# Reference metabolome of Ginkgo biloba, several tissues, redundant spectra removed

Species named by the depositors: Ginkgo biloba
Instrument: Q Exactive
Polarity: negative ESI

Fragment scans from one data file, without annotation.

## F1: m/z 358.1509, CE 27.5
strong (>30%): 147.0440 164.0707
medium (5-30%): 72.0076
weak (<5%): 148.0475 164.0163 165.0744 184.0605

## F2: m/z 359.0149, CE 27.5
strong (>30%): 59.0124 217.0026
medium (5-30%): 174.9916 201.0248 274.9962 317.0062 359.0166
weak (<5%): 72.9916 114.9873 132.9809 156.9072 156.9983 157.0342 159.0140 198.9181 202.0260 218.0067 232.9846 257.7140 299.0126 318.0078

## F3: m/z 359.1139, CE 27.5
strong (>30%): 108.0203 123.0438
weak (<5%): 107.9914 109.0234 123.0088 124.0470 359.1133

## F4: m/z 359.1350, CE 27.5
strong (>30%): 59.0124
medium (5-30%): 71.0124 122.0361 137.0596 161.0446 185.1176 241.0505 315.0892
weak (<5%): 73.0281 85.0279 99.0077 101.0231 109.0278 113.0231 149.0233 159.0292 213.0551 256.0750 300.0636 315.0522

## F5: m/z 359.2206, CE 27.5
strong (>30%): 277.2173
medium (5-30%): 59.0124 278.2209 359.2205
weak (<5%): 277.3369

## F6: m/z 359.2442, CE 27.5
strong (>30%): 59.0124 217.0028 223.2061 267.1967 285.2074 359.2444
medium (5-30%): 174.9912 329.1388
weak (<5%): 116.8829 137.0602 150.0319 152.9170 194.9537 201.0249 223.2263 231.0608 268.1995

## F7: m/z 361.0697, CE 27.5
strong (>30%): 119.0489 125.0231 163.0390 165.0185 177.0184 195.0292 202.9982 217.0134 343.0462
medium (5-30%): 59.0123 83.0126 93.0332 95.0490 109.0281 111.0441 121.0281 123.0075 123.0437 133.0281 137.0232 139.0391 149.0233 151.0387 161.0232 167.0336 191.0347 197.0449 204.0051 205.0140 257.0447 275.0567 281.0455 287.0559 299.0563 315.0511 325.0348

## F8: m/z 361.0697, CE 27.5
strong (>30%): 59.0124 83.0488 119.0489 119.0853 163.0391 181.0863 199.0970
medium (5-30%): 71.0124 72.9917 85.0280 89.0230 93.0696 101.0231 111.0437 113.0232 119.0345 127.0388 135.0803 138.0187 145.0283 163.0752 189.1123 193.1230 301.1661 361.0708
weak (<5%): 57.0330 61.9868 83.0123 101.0597 109.0644 137.0233 139.0218 155.0700 164.0433 171.0289 325.0920

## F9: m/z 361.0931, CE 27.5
strong (>30%): 108.0203 134.0361 152.0104 167.0340
medium (5-30%): 123.0439 149.0597 163.1118 193.0499
weak (<5%): 59.0124 109.0283 121.0282 153.0154 167.0903 168.0375 219.1019 237.1125 251.0925 299.0560 325.0937

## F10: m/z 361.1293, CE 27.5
strong (>30%): 147.0440 149.0596 164.0468 165.0547 179.0705
medium (5-30%): 119.0490 129.0334 134.0362 145.0285 146.0362 161.0598 163.0391 219.0658 313.1078 325.1082
weak (<5%): 59.0124 91.0540 101.0383 103.0540 108.0204 117.0334 121.0283 130.0416 135.0442 146.9945 148.0476 150.0314 150.0631 166.0576 173.0603 180.0742 195.0656

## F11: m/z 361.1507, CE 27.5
strong (>30%): 59.0124 71.0124 73.0281 83.0488 85.0281 89.0230 101.0230 113.0231 161.0445 317.1606 361.1515
medium (5-30%): 72.9917 83.0124 95.0124 99.0074 111.0438 119.0337 127.0388 143.0337 159.0288 193.1228
weak (<5%): 57.0331 87.0072 97.0282 99.0802 109.0283 115.0390 125.0233 135.0443 155.1071 171.0292 175.1125 179.0553 181.0869 197.0455 318.1658

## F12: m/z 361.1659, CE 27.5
strong (>30%): 165.0547 361.1656
medium (5-30%): 109.0282 121.0282 122.0361 147.0441 179.0705 346.1422
weak (<5%): 59.0124 93.0331 108.0203 119.0491 123.0442 124.0153 129.0333 134.0362 135.0439 136.0520 137.0233 146.0362 148.0517 149.0597 154.0263 159.0443 161.0598 162.0676 164.0462 166.0580 178.0630 191.0706 209.0812 223.0966 298.1219 301.1081 313.1443 315.1240

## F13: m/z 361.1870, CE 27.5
strong (>30%): 59.0124 71.0124 101.0230 361.1870
medium (5-30%): 73.0280 83.0124 85.0281 89.0229 99.0071 113.0230 161.0444 163.1118 317.1969
weak (<5%): 55.0174 57.0331 72.9916 85.9993 87.0075 95.0125 109.0281 111.0074 119.0335 121.0278 123.0072 139.0384 143.0336 153.0177 159.0292 166.9980 168.0054 181.0134 181.1229 183.0292 219.1029 237.1128 325.0943

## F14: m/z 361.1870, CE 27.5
strong (>30%): 59.0124 71.0124 101.0230 361.1870
medium (5-30%): 73.0280 83.0124 85.0281 89.0229 99.0071 113.0230 161.0444 163.1118 317.1969
weak (<5%): 55.0174 57.0331 72.9916 85.9993 87.0075 95.0125 109.0281 111.0074 119.0335 121.0278 123.0072 139.0384 143.0336 153.0177 159.0292 166.9980 168.0054 181.0134 181.1229 183.0292 219.1029 237.1128 325.0943

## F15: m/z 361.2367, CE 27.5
strong (>30%): 279.2330 317.2486 361.2373
medium (5-30%): 59.0124 122.0361 135.0439
weak (<5%): 137.0233 149.0590 154.0255 163.1117 183.1869 280.2377 303.2326 318.2519

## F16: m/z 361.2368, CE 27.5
strong (>30%): 279.2329 361.2373
medium (5-30%): 59.0124 280.2363 317.2486
weak (<5%): 121.0283 299.2378 318.2520

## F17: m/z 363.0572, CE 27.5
strong (>30%): 115.0024 154.9975 175.0239 189.0760
medium (5-30%): 55.0175 59.0124 69.0330 71.0124 78.9576 83.0124 85.0281 87.0073 96.9682 109.0645 111.0074 113.0231 127.0025 129.0183 160.0603 171.0291 173.0446 217.0525 265.0929
weak (<5%): 72.9915 75.0072 83.0488 93.0332 96.9589 99.0073 101.0231 111.0441 139.0027 142.9977 191.0552 207.0500 243.0143

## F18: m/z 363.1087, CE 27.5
strong (>30%): 149.0233 150.0311 152.0104 165.0547 167.0340 195.0655 315.0877
medium (5-30%): 93.0332 108.0203 109.0283 121.0282 122.0361 123.0439 153.0186 164.0466 180.0421 256.0740
weak (<5%): 59.0126 71.0126 91.0177 101.0230 120.9952 136.0146 151.0383 166.0583 168.0372 196.0693 201.1131 209.0086 213.0544 224.0467 241.0503 271.0970 300.0634 316.0919 363.1089

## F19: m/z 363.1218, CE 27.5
strong (>30%): 59.0124
medium (5-30%): 71.0124 73.0280 85.0280 89.0229 96.9587 101.0231 113.0231 119.0334 165.1276 173.0448 183.1015 209.1186 363.1235
weak (<5%): 52.9488 57.0331 72.9916 83.0121 85.0643 87.0074 95.0852 109.0280 111.0438 115.0728 122.1605 125.0225 135.0435 152.0114 152.9852 153.0175 161.0445 179.0335 179.0555 201.1120 283.1180

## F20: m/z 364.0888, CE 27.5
strong (>30%): 61.9869
weak (<5%): 59.0124 139.0390 153.0183 165.0184 166.0222 327.0725 328.0769

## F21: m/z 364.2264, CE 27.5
strong (>30%): 59.0124
medium (5-30%): 90.0405 173.0450

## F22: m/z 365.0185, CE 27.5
strong (>30%): 96.9587 153.0183 210.9913 365.0186
medium (5-30%): 59.0124 109.0282 167.0341 285.0616
weak (<5%): 71.0124 72.9915 79.9559 80.9639 85.0282 89.0227 96.9346 96.9855 101.0229 108.0203 113.0232 123.0437 135.0437 138.9690 150.9696 151.0018 151.0389 152.0104 165.0188 192.9810 195.0295 211.9944 317.0676 317.1004

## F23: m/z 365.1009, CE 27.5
strong (>30%): 59.0124 109.0281 153.0183 365.0992
medium (5-30%): 71.0123 73.0281 85.0281 89.0229 89.9015 93.0331 96.9585 113.0232 125.0239 129.0548 152.0106 157.8433 165.0179 167.0342 167.0700 311.0407 329.1242 345.3272

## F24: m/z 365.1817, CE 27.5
strong (>30%): 365.1816
medium (5-30%): 59.0124 71.0124 101.0230 203.1282
weak (<5%): 57.0330 71.0488 72.9915 73.0280 83.0124 85.0280 87.0073 89.0230 95.0125 99.0073 113.0230 119.0335 134.0359 139.1115 157.1221 161.0443 165.0155 185.1173 193.0500 347.1721

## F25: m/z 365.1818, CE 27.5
strong (>30%): 59.0124 365.1818
medium (5-30%): 71.0124 73.0281 85.0281 101.0231
weak (<5%): 83.0124 89.0231 99.0074 113.0231 159.0289 161.0446 165.0150 185.1180 203.1279 305.1609 347.1710

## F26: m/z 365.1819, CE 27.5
strong (>30%): 59.0124 365.1818
medium (5-30%): 71.0124 89.0230 101.0230 113.0232 119.0337 185.1175 203.1283
weak (<5%): 57.0330 72.9916 73.0281 81.0694 83.0123 85.0280 87.0074 87.0436 95.0125 96.9584 99.0801 113.0958 125.0958 127.0752 143.1060 157.1220 165.0155 179.0557 186.1207 305.1612 327.1125 347.1721

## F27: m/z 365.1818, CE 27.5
strong (>30%): 59.0124

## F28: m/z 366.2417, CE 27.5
strong (>30%): 93.0332 173.0446
medium (5-30%): 59.0124 71.0124 73.0281 83.0488 85.0283 99.0074 99.0436 101.0229 111.0443 113.0232 125.0232 137.0233 143.0340 155.0336 161.0443 307.1033 331.2494
weak (<5%): 69.0332 81.0329 111.0505 172.9873 205.1235

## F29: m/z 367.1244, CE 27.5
strong (>30%): 93.0331 115.0023 173.0446 175.0239
medium (5-30%): 59.0124 71.0124 73.0280 83.0488 87.0073 99.0073 99.0437 111.0438 137.0233 155.0339 191.0552
weak (<5%): 72.9916 81.0331 85.0279 101.0229 113.0233 129.0178 143.0336 174.0480 176.0270

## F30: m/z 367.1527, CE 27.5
strong (>30%): 59.0124 93.0332 173.0446
medium (5-30%): 71.0124 73.0281 83.0487 99.0073 99.0438 111.0438 119.0489 137.0234 155.0338
weak (<5%): 85.0281 101.0229 109.0286 113.0235 129.0179 130.1067 131.0704 143.8409 155.0219 163.0387 166.1164 190.0478 246.8725 261.2936 307.1018 307.1768 323.1011 367.1518

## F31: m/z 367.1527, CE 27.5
strong (>30%): 59.0124 93.0332 173.0446
medium (5-30%): 71.0124 73.0281 83.0487 99.0073 99.0438 111.0438 119.0489 137.0234 155.0338
weak (<5%): 85.0281 101.0229 109.0286 113.0235 129.0179 130.1067 131.0704 143.8409 155.0219 163.0387 166.1164 190.0478 246.8725 261.2936 307.1018 307.1768 323.1011 367.1518

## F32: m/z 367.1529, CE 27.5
strong (>30%): 59.0125 113.0234 125.0229
medium (5-30%): 58.9843 71.0126 72.9917 73.0284 85.0281 93.0334 97.0280 106.0650 114.0780 131.0700 173.0450 175.0395 176.7923 194.0448 208.0060 254.1259 261.1487 289.2198 301.8025 323.0567

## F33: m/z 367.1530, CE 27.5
strong (>30%): 72.9917
medium (5-30%): 59.0123 71.0489 85.0278 93.0332 113.0231 125.0235 143.1403 173.0448 323.1866 349.1290
weak (<5%): 80.0567 81.0837

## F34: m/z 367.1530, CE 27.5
strong (>30%): 72.9917
medium (5-30%): 59.0123 71.0489 85.0278 93.0332 113.0231 125.0235 143.1403 173.0448 323.1866 349.1290
weak (<5%): 80.0567 81.0837

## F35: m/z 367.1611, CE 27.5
strong (>30%): 59.0124
medium (5-30%): 71.0124 93.0331 131.0702 173.0446
weak (<5%): 73.0281 83.0488 85.0282 85.0646 99.0075 99.0439 101.0234 111.0436 137.0230 155.0336 161.0455 185.0807 275.1136 307.1043 307.1753

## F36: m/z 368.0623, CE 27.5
strong (>30%): 61.9869
medium (5-30%): 204.9983
weak (<5%): 59.0124 71.0123 72.9916 73.0281 99.0075 115.0024 125.0233 179.0338 305.0673

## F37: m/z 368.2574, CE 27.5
strong (>30%): 59.0123 71.0123 73.0282 93.0331 94.0365 173.0450 174.0485
medium (5-30%): 61.9871 69.8867 88.0760 112.0472 137.0237 255.0310 271.7093 308.1057

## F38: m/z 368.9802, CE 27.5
strong (>30%): 125.0082 126.9875 129.0031 154.9826 168.9983 171.0140 196.9935 242.9848 243.0213 255.0211 271.0161 273.0317 281.0003 296.9956 299.0104 315.0063 368.9801
medium (5-30%): 72.9917 127.0237 153.0032 156.9983 180.9985 182.9779 198.9941 200.9736 201.0098 213.0097 217.0047 225.0106 226.9895 229.0053 238.9894 253.0056 257.0005 298.9751 324.9892

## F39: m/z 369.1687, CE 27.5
strong (>30%): 59.0125 71.0124 73.0281 115.0026 204.9982
medium (5-30%): 72.9917 87.0074 89.0232 93.0329 96.9589 99.0075 101.0227 109.0279 112.9870 125.0232 142.9974 207.0669 295.1183 313.1294 325.0349 333.0619 351.1466 369.1640
weak (<5%): 80.9965 153.0188

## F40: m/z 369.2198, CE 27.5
strong (>30%): 78.9576 96.9682
medium (5-30%): 369.2155
weak (<5%): 78.9371 95.9605 119.0486 325.2538
